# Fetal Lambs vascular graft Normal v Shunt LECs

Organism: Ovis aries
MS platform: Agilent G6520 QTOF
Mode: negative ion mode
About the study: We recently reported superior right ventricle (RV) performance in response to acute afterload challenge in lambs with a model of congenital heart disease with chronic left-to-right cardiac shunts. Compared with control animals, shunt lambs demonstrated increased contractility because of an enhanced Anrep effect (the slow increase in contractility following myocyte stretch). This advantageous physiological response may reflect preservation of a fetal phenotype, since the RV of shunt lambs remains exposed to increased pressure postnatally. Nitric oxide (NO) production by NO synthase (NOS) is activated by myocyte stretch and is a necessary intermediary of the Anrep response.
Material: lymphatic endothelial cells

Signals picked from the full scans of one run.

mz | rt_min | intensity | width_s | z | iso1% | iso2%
956.973 | 24.25 | 1.6e3 | 431 | - | - | -
439.868 | 24.25 | 1.1e3 | 39 | - | - | -
256.236 | 24.27 | 1.1e3 | 19 | - | - | -
161.004 | 24.27 | 9.1e2 | 18 | - | - | -
517.847 | 24.28 | 1.2e3 | 16 | - | - | -
408.864 | 24.30 | 1.4e3 | 9 | - | - | -
294.889 | 24.30 | 1.4e3 | 48 | - | - | -
445.235 | 24.30 | 8.5e2 | 10 | - | - | -
807.989 | 24.32 | 1.6e3 | 69 | - | - | -
285.048 | 24.32 | 8.5e2 | 27 | - | - | -
253.026 | 24.33 | 9.6e2 | 11 | - | - | -
280.938 | 24.33 | 9.6e2 | 9 | - | - | -
498.873 | 24.33 | 9.3e2 | 66 | - | - | -
257.923 | 24.35 | 1.3e3 | 16 | - | - | -
434.870 | 24.35 | 9.6e2 | 6 | - | - | -
422.850 | 24.35 | 9.1e2 | 19 | - | - | -
233.034 | 24.35 | 8.5e2 | 10 | - | - | -
416.855 | 24.35 | 8.3e2 | 9 | - | - | -
517.852 | 24.37 | 1.1e3 | 15 | - | - | -
415.868 | 24.40 | 1.1e3 | 20 | - | - | -
220.924 | 24.40 | 8.6e2 | 54 | - | - | -
457.830 | 24.42 | 1.4e3 | 53 | - | - | -
252.907 | 24.42 | 9.8e2 | 10 | - | - | -
457.833 | 24.43 | 1.3e3 | 26 | - | - | -
218.924 | 24.43 | 1.1e3 | 51 | - | - | -
214.917 | 24.43 | 9.8e2 | 29 | - | - | -
533.811 | 24.47 | 1.2e3 | 62 | - | - | -
439.870 | 24.47 | 9.6e2 | 18 | - | - | -
176.928 | 24.48 | 1.4e3 | 46 | - | - | -
500.848 | 24.50 | 1.5e3 | 50 | - | - | -
638.781 | 24.50 | 1.3e3 | 80 | - | - | -
458.897 | 24.50 | 9.6e2 | 6 | - | - | -
227.201 | 24.50 | 8.4e2 | 78 | - | - | -
192.886 | 24.52 | 1.6e3 | 5 | - | - | -
318.892 | 24.52 | 1.4e3 | 16 | - | - | -
254.956 | 24.52 | 9.8e2 | 6 | - | - | -
305.216 | 24.52 | 9.0e2 | 22 | - | - | -
161.002 | 24.52 | 8.9e2 | 22 | - | - | -
499.849 | 24.52 | 8.9e2 | 46 | - | - | -
293.890 | 24.53 | 1.6e3 | 99 | - | - | -
